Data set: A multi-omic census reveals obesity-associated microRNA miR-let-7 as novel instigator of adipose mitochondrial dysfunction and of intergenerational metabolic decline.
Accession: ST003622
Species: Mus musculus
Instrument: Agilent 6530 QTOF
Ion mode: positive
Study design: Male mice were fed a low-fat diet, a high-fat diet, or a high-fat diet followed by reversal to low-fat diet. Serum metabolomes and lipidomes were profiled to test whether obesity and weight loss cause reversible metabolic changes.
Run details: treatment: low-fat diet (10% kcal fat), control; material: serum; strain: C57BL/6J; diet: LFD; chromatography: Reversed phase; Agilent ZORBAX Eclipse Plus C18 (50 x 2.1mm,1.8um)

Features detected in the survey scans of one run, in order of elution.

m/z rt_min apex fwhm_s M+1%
108.961 9.81 2.5e3 14 -
178.989 9.81 8.2e2 16 -
137.964 9.81 8.0e2 5 -
123.965 9.81 6.8e2 16 -
130.969 9.81 1.0e3 3 -
176.973 9.81 6.9e2 2 -
183.989 9.82 2.5e3 4 -
183.094 9.82 1.4e3 3 -
105.957 9.82 1.2e3 3 -
241.882 9.82 8.1e2 2 -
147.975 9.82 7.0e2 3 -
230.891 9.82 1.0e3 6 -
285.894 9.82 8.6e2 2 -
200.994 9.83 9.8e2 8 -
95.969 9.83 8.3e2 3 -
288.895 9.83 1.0e3 3 -
181.990 9.83 8.5e2 3 -
100.937 9.84 1.2e3 3 -
247.945 9.84 1.4e3 11 -
117.933 9.85 7.1e2 3 -
236.938 9.86 7.8e2 11 -
186.971 9.87 1.6e3 5 -
419.311 9.87 1.4e3 5 -
151.035 9.87 9.4e2 4 -
156.964 9.87 7.6e2 3 -
113.963 9.88 1.5e3 8 -
142.091 9.88 8.8e2 3 -
147.979 9.88 8.7e2 2 -
288.889 9.88 8.5e2 3 -
98.968 9.88 8.0e2 5 -
258.887 9.91 1.1e3 3 -
149.952 9.91 1.1e3 4 -
199.983 9.91 1.3e3 2 -
142.056 9.92 1.3e3 2 -
100.156 9.94 7.1e2 2 -
110.012 9.94 1.2e3 2 -
172.960 9.94 1.0e3 2 -
230.887 9.94 8.5e2 3 -
258.891 9.94 8.2e2 3 -
142.087 9.95 7.7e2 2 -
89.007 9.95 7.6e2 3 -
100.932 9.98 8.2e2 3 -
